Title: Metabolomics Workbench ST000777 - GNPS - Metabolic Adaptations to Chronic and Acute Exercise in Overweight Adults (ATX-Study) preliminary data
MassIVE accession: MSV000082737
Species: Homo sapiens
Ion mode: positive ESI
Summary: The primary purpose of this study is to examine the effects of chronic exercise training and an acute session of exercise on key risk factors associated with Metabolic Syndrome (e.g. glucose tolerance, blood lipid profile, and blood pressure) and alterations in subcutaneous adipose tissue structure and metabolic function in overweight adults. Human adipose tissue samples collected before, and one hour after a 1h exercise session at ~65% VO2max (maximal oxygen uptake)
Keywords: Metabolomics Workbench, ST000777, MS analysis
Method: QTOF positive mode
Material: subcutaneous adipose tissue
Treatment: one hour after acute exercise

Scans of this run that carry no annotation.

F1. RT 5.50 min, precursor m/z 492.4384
strong (>30%): 102.1291
medium (5-30%): 363.1736 419.2457 429.3701 475.3017 475.3167
weak (<5%): 100.1103 307.1065

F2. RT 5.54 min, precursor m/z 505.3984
strong (>30%): 59.0628 470.3803
medium (5-30%): 115.0939 445.1300

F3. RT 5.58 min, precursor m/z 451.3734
strong (>30%): 451.3756
medium (5-30%): 59.0629 88.1135 173.0924 307.2278 321.2425 352.3612 373.3051 409.3234
weak (<5%): 330.9902

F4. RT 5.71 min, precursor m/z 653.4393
strong (>30%): 653.4461
medium (5-30%): 105.0724
weak (<5%): 185.0973

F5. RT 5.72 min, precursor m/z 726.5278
strong (>30%): 543.4879 667.4813
medium (5-30%): 335.1296 414.2731 666.4883
weak (<5%): 74.1006 184.0705

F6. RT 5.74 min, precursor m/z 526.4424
strong (>30%): 229.1779 337.2742 491.4080 526.4408
medium (5-30%): 100.1122 229.1869 311.2668 485.3631 491.4377 509.4087

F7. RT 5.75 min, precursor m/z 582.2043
strong (>30%): 237.0776 582.2056
medium (5-30%): 311.0983 533.1410

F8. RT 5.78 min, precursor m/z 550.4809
strong (>30%): 307.2964 445.3761 490.2500
medium (5-30%): 88.1195 217.1270 429.3633 445.3550
weak (<5%): 221.0924

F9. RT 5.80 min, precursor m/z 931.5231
strong (>30%): 931.5294
medium (5-30%): 654.5510
weak (<5%): 59.0624 286.9822 654.5201 654.5847

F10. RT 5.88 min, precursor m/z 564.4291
strong (>30%): 120.9966 289.1861 379.2261 445.3635 547.3892 547.4178 564.4249
medium (5-30%): 193.0153 379.1998 445.3775

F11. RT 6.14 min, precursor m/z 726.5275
strong (>30%): 726.5334
medium (5-30%): 119.0851 667.4756 681.4373 681.4643
weak (<5%): 100.1109 336.1421 543.4923

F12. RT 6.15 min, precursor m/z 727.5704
strong (>30%): 727.5655
medium (5-30%): 544.5070 668.4794 668.5153 682.4653
weak (<5%): 119.0827 120.0899 336.1285 668.4915

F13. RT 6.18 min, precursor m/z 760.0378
strong (>30%): 184.0726 760.0306
medium (5-30%): 185.0764 579.5298
weak (<5%): 86.1012 124.9952 575.5071 579.5523 580.5163 696.4688

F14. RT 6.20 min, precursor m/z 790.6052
strong (>30%): 605.5474 732.5541
medium (5-30%): 184.0732 604.5303
weak (<5%): 603.5361 717.5732

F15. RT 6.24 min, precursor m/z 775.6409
strong (>30%): 717.5865
medium (5-30%): 184.0737 775.6401
weak (<5%): 195.0033 581.5399

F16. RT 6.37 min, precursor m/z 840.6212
strong (>30%): 655.5625 782.5663
medium (5-30%): 184.0728 780.5462 840.6161
weak (<5%): 721.4701 780.4879

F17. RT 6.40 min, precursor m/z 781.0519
strong (>30%): 597.4824 721.4755
medium (5-30%): 146.9809 575.5024 598.4846 722.4828
weak (<5%): 465.2374 524.3057 781.0565

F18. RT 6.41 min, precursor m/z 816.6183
strong (>30%): 758.5658 816.6104
medium (5-30%): 184.0723 631.5601

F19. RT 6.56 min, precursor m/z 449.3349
strong (>30%): 59.0627 449.3366

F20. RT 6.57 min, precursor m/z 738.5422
strong (>30%): 738.5417
medium (5-30%): 679.4643
weak (<5%): 146.9807 279.2735 533.4981 555.5822 679.4854

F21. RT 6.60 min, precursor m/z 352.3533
strong (>30%): 352.3571
medium (5-30%): 88.1136 223.1403 335.2874
weak (<5%): 84.0801 87.0463 157.1221 225.1224 251.1367 279.0864

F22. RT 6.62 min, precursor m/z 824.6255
strong (>30%): 766.5711
medium (5-30%): 184.0741 739.5627 762.4695 764.4749 824.6140
weak (<5%): 554.2238 765.4602

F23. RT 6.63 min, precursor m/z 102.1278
strong (>30%): 102.1297
medium (5-30%): 60.0472 60.0841
weak (<5%): 58.0663 58.0722

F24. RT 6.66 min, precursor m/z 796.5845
strong (>30%): 796.5787
medium (5-30%): 184.0741 607.5639 737.4523
weak (<5%): 125.0003 585.5209 607.5956 655.5002 753.4760 753.4921

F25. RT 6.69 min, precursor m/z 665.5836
strong (>30%): 665.5773
medium (5-30%): 369.3143 647.5867
weak (<5%): 429.3625

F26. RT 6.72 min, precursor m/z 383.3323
strong (>30%): 383.3305
medium (5-30%): 257.0001 271.1546 322.9849
weak (<5%): 81.0673 88.1153 338.9953

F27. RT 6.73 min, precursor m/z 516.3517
strong (>30%): 516.3536
medium (5-30%): 277.2198
weak (<5%): 57.0704 133.0858

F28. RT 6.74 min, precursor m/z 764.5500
strong (>30%): 579.5322 764.5483
medium (5-30%): 705.4785
weak (<5%): 340.2853 581.4870

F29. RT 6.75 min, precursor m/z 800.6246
strong (>30%): 742.5702
medium (5-30%): 184.0729 741.4733 800.6166
weak (<5%): 392.2856 393.2855 739.4724 740.4799

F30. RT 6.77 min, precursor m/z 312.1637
strong (>30%): 73.0335 183.1019 239.1465 267.1505 312.1682
medium (5-30%): 133.0852 177.1032 267.1391 295.1363 295.1909

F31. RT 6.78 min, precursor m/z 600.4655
strong (>30%): 600.4607
medium (5-30%): 133.0844 415.2500 518.3147
weak (<5%): 177.1068 355.0717 415.2672 459.2517

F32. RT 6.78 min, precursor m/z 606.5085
strong (>30%): 311.2636 335.2532 571.4612 571.4825 589.4840 606.5157
medium (5-30%): 261.2161 309.2403 311.2497 337.2785

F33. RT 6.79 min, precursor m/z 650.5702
strong (>30%): 650.5692
medium (5-30%): 88.1125
weak (<5%): 446.3555

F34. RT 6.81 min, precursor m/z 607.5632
strong (>30%): 607.5657
medium (5-30%): 217.1046 335.2526 337.2820 572.4762 590.4843
weak (<5%): 495.2577 495.2718 551.3199 551.3348

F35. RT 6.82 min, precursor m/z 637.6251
strong (>30%): 264.2689 520.5104 538.5162
medium (5-30%): 320.2188 321.2057 429.3797 502.4933 538.5364 577.4066 637.6271

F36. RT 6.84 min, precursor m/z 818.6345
strong (>30%): 760.5826
medium (5-30%): 184.0731 633.5791
weak (<5%): 759.4839

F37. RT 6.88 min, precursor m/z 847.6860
strong (>30%): 760.5834
medium (5-30%): 184.0715 579.5436
weak (<5%): 787.4816 789.5930

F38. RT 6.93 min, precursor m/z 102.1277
strong (>30%): 102.1294
medium (5-30%): 60.0478 60.0837
weak (<5%): 53.0057 57.0725 58.0665 59.9009 74.0994

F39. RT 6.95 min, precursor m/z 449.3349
strong (>30%): 59.0631 449.3393
weak (<5%): 350.3404

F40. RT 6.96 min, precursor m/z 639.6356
strong (>30%): 88.1131 639.6371
medium (5-30%): 264.2693 534.5278 552.5345
weak (<5%): 282.2793 516.5298 534.5504

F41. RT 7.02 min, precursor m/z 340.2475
strong (>30%): 211.0980 340.2510
medium (5-30%): 57.0745 171.0793
weak (<5%): 55.0576

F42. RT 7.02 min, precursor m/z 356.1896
strong (>30%): 227.1275 356.1884
medium (5-30%): 73.0318 89.0603 133.0874 283.1741 311.1771 339.1588 339.2576
weak (<5%): 121.0666

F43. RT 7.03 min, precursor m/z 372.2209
strong (>30%): 327.2036 355.1977 372.2198
medium (5-30%): 73.0308 133.0831 355.1095 355.2225
weak (<5%): 89.0616

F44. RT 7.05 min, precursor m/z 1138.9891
strong (>30%): 574.5131 587.4676 1138.9985
medium (5-30%): 587.5524

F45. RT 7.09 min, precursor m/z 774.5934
strong (>30%): 774.5999
medium (5-30%): 184.0734
weak (<5%): 164.0107 633.5335 731.5015 731.5303

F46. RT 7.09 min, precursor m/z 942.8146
strong (>30%): 534.5274 552.5381
medium (5-30%): 264.2691 516.5187
weak (<5%): 391.1995 504.5341 942.8035

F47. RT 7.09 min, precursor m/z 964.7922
strong (>30%): 574.5151 964.7864
medium (5-30%): 413.2664
weak (<5%): 688.5313 689.0403

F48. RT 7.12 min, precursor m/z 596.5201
strong (>30%): 277.1806 519.4749 547.4755 579.4904
medium (5-30%): 221.1159 249.1835 463.4077 529.4509 561.4807 579.5253

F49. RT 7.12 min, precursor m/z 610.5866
strong (>30%): 610.5868
medium (5-30%): 59.0630 575.4875
weak (<5%): 264.2697 312.2628 338.2748 339.2802 529.4536 534.5283 593.5052

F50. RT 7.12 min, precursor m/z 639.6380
strong (>30%): 88.1134 639.6362
medium (5-30%): 264.2683 534.5231 552.5312
weak (<5%): 282.2784 516.5187

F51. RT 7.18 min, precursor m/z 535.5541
strong (>30%): 264.2694 265.2728
medium (5-30%): 252.2698 253.2731 282.2804 283.2841 505.5172 517.5187
weak (<5%): 271.2803 518.4166

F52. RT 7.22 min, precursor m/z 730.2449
strong (>30%): 237.0808 337.2733 339.2897 340.2913 391.2799 588.5413 589.5552 681.1797 730.2482
medium (5-30%): 390.2737

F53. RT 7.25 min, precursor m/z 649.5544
strong (>30%): 59.0631 544.4460 562.4303 576.4677
medium (5-30%): 123.1172 137.1364 259.1156 353.2610 406.3092 516.4020

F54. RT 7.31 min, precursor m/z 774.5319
strong (>30%): 184.0722 725.5125 731.5130 762.6019 762.6192 763.6004 764.6133 774.5214
medium (5-30%): 384.2724 726.5151

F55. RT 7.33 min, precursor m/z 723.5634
strong (>30%): 582.5438 723.5598
medium (5-30%): 580.5358 581.5386
weak (<5%): 579.5343

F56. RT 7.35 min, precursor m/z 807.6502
strong (>30%): 579.5294 624.5691 720.5516 748.5623
medium (5-30%): 580.5320 584.5778 748.5316
weak (<5%): 327.2885 601.5208 763.5813

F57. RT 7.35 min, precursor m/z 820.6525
strong (>30%): 762.5978
medium (5-30%): 184.0726 820.6456

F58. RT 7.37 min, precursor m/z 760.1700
strong (>30%): 184.0736
medium (5-30%): 579.5352
weak (<5%): 185.0759 489.3493 760.1651

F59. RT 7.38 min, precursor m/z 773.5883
strong (>30%): 184.0734 762.6014
medium (5-30%): 492.3468 601.5164 632.5640 725.5115 763.5991
weak (<5%): 185.0778 579.5334 605.5559

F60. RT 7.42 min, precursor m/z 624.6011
strong (>30%): 327.2506 353.2697 407.3144 519.4368 624.5963
medium (5-30%): 381.2974 435.3468 437.3628 491.4026 589.5021
